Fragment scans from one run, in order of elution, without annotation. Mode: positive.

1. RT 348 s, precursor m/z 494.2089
120.0900 64
201.0768 75
304.1210 64
395.7117 72
417.1525 67
420.1864 67
442.2005 96
461.1281 71
492.2466 248
494.2058 999

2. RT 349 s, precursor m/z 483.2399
424.2271 40
480.2310 999
481.2334 656

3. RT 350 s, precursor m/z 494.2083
128.1516 55
198.0322 62
288.9342 100
325.8134 59
379.1538 79
382.2216 61
465.2067 96
466.1817 79
492.2498 780
494.2096 999

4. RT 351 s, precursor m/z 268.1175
120.9971 419
203.0033 467
205.0164 497
224.1342 371
230.1181 999
238.1056 383
239.1204 849
248.1047 724
249.1009 497
257.1090 927

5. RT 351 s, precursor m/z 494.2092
200.0456 56
261.0820 69
379.0339 62
447.2172 71
453.1165 54
477.1436 58
478.2441 60
490.7117 59
492.2508 970
494.2067 999

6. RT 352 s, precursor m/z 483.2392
480.2320 999
481.2342 530
483.2337 31

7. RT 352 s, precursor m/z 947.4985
478.2345 763
479.2372 280
480.2288 313
481.2322 125
492.2480 999
493.2534 220
494.2084 411
495.2084 107
495.2655 90
496.1981 252

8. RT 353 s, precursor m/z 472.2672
196.0511 260
424.2250 683
426.2190 205
438.1680 244
438.2384 999
439.2437 606
440.2352 947
456.2493 886
457.2538 302
470.2660 604

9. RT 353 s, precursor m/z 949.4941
478.2329 999
479.2323 202
480.2296 477
492.2491 788
493.2552 364
494.2082 633
494.2430 494
495.2126 422
496.2010 630
497.2070 136

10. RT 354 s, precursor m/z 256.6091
107.0325 534
155.9728 482
178.0527 465
190.0780 474
207.1718 999
208.9591 491
209.1059 465
215.9913 456
232.0897 448
240.0750 637

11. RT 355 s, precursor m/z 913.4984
218.0569 459
220.0517 222
424.2232 664
425.2243 174
426.2190 165
427.2268 157
456.2504 999
457.2546 468
458.2505 490
459.2453 160

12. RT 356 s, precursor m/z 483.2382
480.2309 999
481.2331 553

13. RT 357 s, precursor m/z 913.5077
164.0686 210
200.0425 182
218.0591 146
424.2253 743
425.2269 278
426.2211 324
456.2489 999
457.2528 435
458.2472 475
459.2516 139

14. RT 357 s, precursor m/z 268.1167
91.0549 249
218.0908 381
223.1090 412
230.1171 291
244.0665 264
248.1044 653
249.1013 264
257.1099 999
258.1103 758
262.1504 291

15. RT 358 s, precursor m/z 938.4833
478.2338 999
479.2368 589
480.2318 953
481.2337 321
482.2356 50

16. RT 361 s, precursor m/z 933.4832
478.2342 999
479.2365 251
480.2317 269
481.2347 68

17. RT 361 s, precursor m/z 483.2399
456.2586 32
480.2310 999
481.2321 619

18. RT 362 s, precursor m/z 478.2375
475.2219 7
475.7257 19
476.2251 26
476.7262 14
478.2352 999

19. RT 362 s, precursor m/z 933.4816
478.2337 999
479.2361 258
480.2314 282
481.2348 68

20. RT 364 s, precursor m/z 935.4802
478.2343 999
479.2374 277
480.2318 393
481.2346 94

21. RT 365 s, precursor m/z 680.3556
367.1602 52
478.2312 128
479.2371 44
480.2292 54
483.2202 42
499.8498 39
581.2842 115
582.2844 63
584.2988 40
680.3514 999

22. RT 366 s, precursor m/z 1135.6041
478.2347 237
480.2281 86
480.2749 91
658.6768 58
680.2170 83
680.3512 999
681.3546 522
682.3591 286
908.2987 61
951.0364 63

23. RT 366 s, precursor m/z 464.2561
99.9910 41
228.0759 44
235.1361 41
264.1849 41
376.0331 46
395.2400 52
397.0640 51
412.4919 47
442.1892 62
464.2545 999

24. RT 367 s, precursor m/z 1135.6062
478.2327 170
479.2400 65
581.2907 38
664.2817 40
676.8158 40
679.8120 40
680.3518 999
681.3512 559
682.3588 166
1010.5495 40

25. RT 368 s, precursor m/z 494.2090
179.0047 46
348.8466 48
382.8479 47
408.2254 51
422.1678 46
438.6797 47
439.1801 46
454.5361 46
492.2567 128
494.2054 999

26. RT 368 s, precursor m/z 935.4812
478.2335 999
479.2359 289
480.2311 369
481.2325 82

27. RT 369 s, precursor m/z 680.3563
367.1643 29
368.1678 13
466.2286 36
478.2324 20
482.2145 41
483.2221 11
581.2842 101
582.2825 53
584.2949 11
680.3505 999

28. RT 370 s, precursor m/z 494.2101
149.0683 117
268.9672 83
277.0507 77
280.2130 90
281.0999 96
289.9208 81
290.0259 92
372.9849 117
376.2361 106
494.2031 999

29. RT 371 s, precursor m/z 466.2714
185.0405 48
331.1401 44
334.2622 47
373.8810 47
390.3764 42
415.1771 55
430.3027 51
438.2265 42
464.2476 120
466.2688 999

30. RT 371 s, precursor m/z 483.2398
372.2549 31
480.2300 999
481.2321 703
483.2374 56

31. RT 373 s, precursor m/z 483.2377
436.2231 30
480.2303 999
481.2343 587
483.2368 30

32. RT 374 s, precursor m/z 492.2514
190.0422 19
243.9357 21
291.8289 22
355.1306 19
360.1895 19
458.1768 28
461.2776 20
486.7681 19
490.3138 19
492.2494 999

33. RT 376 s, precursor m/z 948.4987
478.2320 999
479.2334 229
480.2308 293
481.2309 114
482.2340 38
492.2486 858
493.2531 239
494.2466 328
495.2486 55
496.1935 44

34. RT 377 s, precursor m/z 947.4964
478.2328 999
479.2357 265
480.2303 384
481.2296 165
483.7384 38
492.2477 991
493.2511 366
494.2457 384
495.2494 119
496.2403 45

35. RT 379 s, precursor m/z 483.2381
452.2285 40
480.2308 999
481.2339 503

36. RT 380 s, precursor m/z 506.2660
147.0395 41
209.1695 43
301.1821 70
334.9151 38
369.2059 38
416.2892 45
439.1516 64
475.8315 34
504.2476 270
506.2646 999

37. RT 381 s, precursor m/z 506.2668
198.0490 30
202.9866 29
280.1472 29
284.8707 29
305.1289 29
426.8182 31
428.0280 34
503.4107 31
504.2545 130
506.2640 999

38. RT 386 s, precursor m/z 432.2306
432.2290 999

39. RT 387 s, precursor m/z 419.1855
90.9828 76
218.0556 113
237.1452 74
304.8994 95
350.8961 179
360.1975 86
370.8441 76
378.9444 117
400.3581 113
419.1812 999

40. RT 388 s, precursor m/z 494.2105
146.0587 52
154.0450 103
182.0337 84
200.0482 58
241.8269 62
288.9232 87
374.2131 49
379.8826 54
492.2489 700
494.2095 999

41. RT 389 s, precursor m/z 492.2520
226.9467 43
268.3122 36
288.9215 86
322.8597 38
324.3706 36
356.9025 40
367.1890 36
450.2945 37
490.2678 103
492.2475 999

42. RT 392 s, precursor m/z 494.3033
182.0397 155
257.8849 105
288.9143 137
301.1711 93
360.1631 115
424.9283 115
492.0341 97
492.2405 592
492.3477 113
494.2971 999

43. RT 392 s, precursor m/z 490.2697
98.9743 582
283.2300 582
356.9146 797
365.1408 999
365.2575 658
376.8740 696
401.1704 645
408.1850 594
442.1797 594
484.8730 594

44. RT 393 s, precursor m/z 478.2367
475.2384 6
476.2172 15
478.2347 999

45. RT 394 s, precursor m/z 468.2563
177.0544 243
178.0587 166
194.0813 175
213.0308 352
230.0576 275
232.0536 178
436.2242 999
437.2271 547
438.2275 376
466.2643 231

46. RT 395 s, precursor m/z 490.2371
490.2342 999

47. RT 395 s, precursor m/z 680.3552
303.1536 94
468.1971 179
480.2432 96
482.2197 91
531.5648 84
563.2726 84
581.2881 121
582.2787 96
608.3366 90
680.3517 999

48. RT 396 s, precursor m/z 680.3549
135.0528 41
226.9531 53
468.1955 242
469.1970 126
478.2278 65
480.2449 41
581.2864 49
582.2995 41
636.1581 64
680.3492 999

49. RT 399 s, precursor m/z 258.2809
97.0965 65
117.0927 68
133.0987 68
178.9859 91
189.1690 77
190.1643 71
225.9106 86
230.9340 79
256.3034 200
258.2785 999

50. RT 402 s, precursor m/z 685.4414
52.9926 50
228.0997 58
309.1892 48
447.2128 52
469.2059 70
672.3865 57
681.3518 86
682.3600 93
683.4346 999
685.4420 179

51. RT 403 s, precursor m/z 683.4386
468.1949 152
480.2473 43
524.2817 39
563.2919 39
576.9425 39
580.3033 41
581.2852 63
680.3506 280
681.3578 337
683.4349 999

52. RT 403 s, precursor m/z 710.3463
288.9201 35
496.2264 26
496.2656 28
498.2406 28
500.2075 33
514.8138 30
570.7396 31
611.2656 39
612.3097 34
710.3424 999

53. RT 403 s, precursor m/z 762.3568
255.9654 58
482.2199 55
492.8782 53
595.2955 76
693.3510 52
694.3661 999
695.3693 616
696.3783 133
716.3507 152
717.3499 54

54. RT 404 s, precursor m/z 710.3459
398.1513 21
498.1850 36
580.4319 19
593.2630 47
596.8058 21
610.8912 21
611.2815 28
612.2751 19
641.8873 18
710.3431 999

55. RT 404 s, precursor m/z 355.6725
233.0805 45
259.1784 43
284.8172 38
286.0681 46
297.0960 71
307.1035 38
342.0886 40
353.1501 52
353.3484 39
355.6696 999

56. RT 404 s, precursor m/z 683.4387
218.1410 101
223.1253 92
331.1559 90
419.2333 109
468.1989 105
469.2096 181
581.2852 109
680.3572 578
681.3516 273
683.4339 999

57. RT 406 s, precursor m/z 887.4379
474.2832 133
647.3505 271
663.3860 144
675.3437 163
694.3633 163
707.3734 589
708.3769 422
767.3950 276
827.4146 230
887.4382 999

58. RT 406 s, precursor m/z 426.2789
127.0306 93
172.0595 96
188.0848 95
190.0782 89
288.9237 96
394.2485 999
395.2523 333
396.2522 401
397.2507 93
426.2754 189

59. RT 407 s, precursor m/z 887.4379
603.3565 54
647.3527 87
675.3422 42
694.3694 45
707.3657 152
708.3727 88
767.3846 95
768.3885 57
829.4136 40
887.4343 999

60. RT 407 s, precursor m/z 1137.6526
694.3668 999
695.3698 492
696.3746 121
697.3780 33

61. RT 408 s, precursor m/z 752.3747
315.0992 140
333.1147 210
514.2223 121
515.2240 133
540.2230 99
541.2228 121
685.8028 99
694.3688 162
695.3545 80
752.3723 999

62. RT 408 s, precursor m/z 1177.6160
430.9155 33
694.3674 999
694.5033 35
695.3703 379
696.3776 190
697.3801 84
1068.1183 38

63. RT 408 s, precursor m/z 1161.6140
480.2396 62
490.2216 148
608.2719 64
694.2568 68
694.3660 999
695.3741 486
695.4739 57
696.3694 130
887.4288 80
896.3110 63

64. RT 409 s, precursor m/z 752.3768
315.0981 189
440.2400 104
496.2090 110
538.2439 113
540.2115 176
653.3143 137
654.2993 104
694.3712 105
695.3631 104
752.3732 999

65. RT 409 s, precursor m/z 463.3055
155.0791 73
156.0796 84
263.1147 87
296.0809 109
326.9024 77
355.6712 73
356.1668 100
438.1378 86
461.3250 73
463.3044 999

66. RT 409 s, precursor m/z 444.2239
222.0708 595
355.6655 819
359.1970 670
359.6888 574
368.6776 574
384.1974 999
394.2442 786
427.2722 670
428.2772 680
444.2264 606

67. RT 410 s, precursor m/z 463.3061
133.1009 50
177.0499 54
301.0257 55
326.9272 55
337.1556 70
377.2041 50
416.8432 50
443.1674 54
448.2517 90
463.3029 999

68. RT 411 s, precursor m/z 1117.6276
694.3654 999
695.3688 500
696.3701 134

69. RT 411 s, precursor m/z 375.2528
48.9965 70
181.0018 93
194.0801 90
218.0580 71
347.6872 86
349.1620 83
355.6686 999
356.1708 510
356.6725 181
357.1653 80

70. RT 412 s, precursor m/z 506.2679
504.2536 6
506.2645 999

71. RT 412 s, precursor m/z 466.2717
164.1148 48
173.0920 49
213.0278 67
265.9567 46
437.2234 53
438.2292 70
463.3021 434
464.2178 116
464.3043 412
466.2697 999

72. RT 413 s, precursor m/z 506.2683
470.2810 5
504.2547 9
504.7533 5
506.2665 999

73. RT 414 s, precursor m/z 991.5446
288.9195 34
503.8842 30
505.6923 36
506.2649 999
507.2653 338
508.2633 571
509.2672 85

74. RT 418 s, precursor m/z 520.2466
119.0522 10
318.3626 9
355.6756 9
356.1600 10
385.8882 9
432.2202 11
441.2186 9
458.2403 10
518.2667 38
520.2446 999

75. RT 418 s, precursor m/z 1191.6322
271.1629 53
290.9225 57
683.3086 65
686.7571 66
692.3022 54
694.3658 999
695.3715 587
696.3640 147
697.3646 70
865.2252 56

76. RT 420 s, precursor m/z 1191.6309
270.3178 69
520.2353 100
631.3063 64
694.3654 999
695.3675 583
696.3739 244
949.5934 60
1083.1443 61
1098.3348 62
1112.1307 61

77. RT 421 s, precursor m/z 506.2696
466.8695 17
504.2858 500
504.3938 20
506.2647 999

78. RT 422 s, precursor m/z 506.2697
150.0910 33
371.1735 50
425.2033 37
437.1385 30
470.2724 27
472.2599 29
492.7277 30
504.2054 33
504.2839 409
506.2648 999

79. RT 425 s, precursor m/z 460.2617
220.0499 13
418.7400 9
425.2327 12
426.2229 19
427.2236 8
428.2285 9
435.3349 8
457.1424 8
458.2447 9
460.2594 999

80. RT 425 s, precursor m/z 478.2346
160.9687 70
262.9213 51
288.1081 50
290.8918 50
331.1846 53
353.6625 58
475.2409 54
475.4622 50
476.2213 111
478.2333 999

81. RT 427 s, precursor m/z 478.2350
139.0255 17
187.0335 19
280.1604 20
355.6750 19
399.1998 17
416.2224 19
418.2430 17
475.3220 25
476.2277 99
478.2326 999

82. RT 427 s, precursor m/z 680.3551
226.9473 116
275.0503 103
468.1958 373
469.2020 126
479.2189 105
563.2834 133
564.2708 144
581.2771 144
609.8036 133
680.3510 999

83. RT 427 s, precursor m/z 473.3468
200.9585 91
232.9222 110
242.9112 77
350.0558 77
355.6901 112
387.1573 85
398.8420 81
412.8267 97
442.8289 87
473.3463 999

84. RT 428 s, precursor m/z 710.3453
226.9498 121
228.0996 64
406.2457 89
438.2716 83
613.2507 64
707.3328 78
708.3805 342
708.4454 78
708.4970 62
710.3387 999

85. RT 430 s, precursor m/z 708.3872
268.0923 65
356.8287 46
482.2130 59
496.2319 50
591.7742 45
595.2956 67
634.2784 47
696.1406 45
706.3312 108
708.3829 999

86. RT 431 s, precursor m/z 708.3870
226.9520 37
359.1824 33
480.2543 27
482.2175 109
483.2226 45
496.2304 68
577.2894 48
595.3005 40
610.3156 31
708.3839 999

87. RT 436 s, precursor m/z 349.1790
112.9983 49
220.9571 60
221.1140 47
269.8892 49
273.1819 49
282.9074 82
303.8958 48
347.1750 49
347.2442 48
349.1766 999

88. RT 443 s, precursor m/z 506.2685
133.0850 35
235.1295 33
288.9200 36
298.9268 38
409.2031 35
412.1313 38
504.2563 39
504.2850 89
504.4110 35
506.2633 999

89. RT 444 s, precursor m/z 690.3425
200.9527 118
228.0994 179
345.1683 136
381.1780 146
460.2739 138
480.2375 180
482.2125 999
595.2990 389
596.3028 160
690.3461 291

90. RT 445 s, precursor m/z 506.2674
226.9402 55
306.8864 49
381.2756 61
443.2890 50
455.0617 70
463.8070 126
467.1650 56
504.2493 82
504.3046 137
506.2635 999

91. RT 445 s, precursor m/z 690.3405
228.1051 179
381.1746 179
386.6928 162
460.2220 147
482.2124 999
483.2168 199
585.7648 156
595.2939 277
596.3241 303
690.3374 254

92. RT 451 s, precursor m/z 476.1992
220.1739 36
227.9554 38
249.1959 42
259.7489 36
292.9016 36
305.9256 42
326.7661 36
338.9152 36
350.8907 36
476.1972 999

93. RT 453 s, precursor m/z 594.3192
388.2488 152
422.2055 999
423.2144 141
424.2001 384
460.2632 158
495.2330 150
558.3405 158
558.3504 137
559.3574 240
594.3125 165

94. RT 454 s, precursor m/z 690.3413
345.1684 37
577.2892 47
608.2558 36
620.7926 36
630.2654 35
632.2958 107
633.3026 59
634.2898 56
673.3749 42
690.3367 999

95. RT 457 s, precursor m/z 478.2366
181.0875 47
216.9192 39
256.2700 49
269.9180 39
325.1339 42
327.1359 48
369.9929 41
475.4133 45
476.1949 71
478.2323 999

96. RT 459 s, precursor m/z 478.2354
135.0508 29
209.1462 30
263.1665 29
272.9451 28
361.7100 28
418.8498 33
431.1258 28
475.8074 34
476.1996 41
478.2338 999

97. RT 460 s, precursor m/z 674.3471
107.9653 46
226.9480 81
335.2427 58
344.2488 49
359.2182 46
384.2085 52
432.2200 61
460.2290 76
478.2321 68
674.3418 999

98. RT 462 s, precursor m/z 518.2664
177.0848 40
265.1042 45
268.9615 49
296.8592 41
356.0320 39
443.8393 54
458.8793 41
507.4992 55
516.6099 50
518.2640 999

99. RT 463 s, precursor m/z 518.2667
243.9372 34
263.1233 31
330.3774 33
349.4085 31
379.9293 36
446.9308 39
450.3919 33
478.3309 33
516.3552 32
518.2619 999

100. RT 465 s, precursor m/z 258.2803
112.0041 60
133.0975 70
188.9810 57
197.0224 60
202.0775 64
208.2005 72
213.0125 68
256.2622 90
256.3037 65
258.2784 999

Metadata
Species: Cyanobacteria
MS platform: maXis
Preparation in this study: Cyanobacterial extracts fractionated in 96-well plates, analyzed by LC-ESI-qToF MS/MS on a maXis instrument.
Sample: method: LC-ESI-qToF MS/MS, maXis
Title: Cyanobacteria
Repository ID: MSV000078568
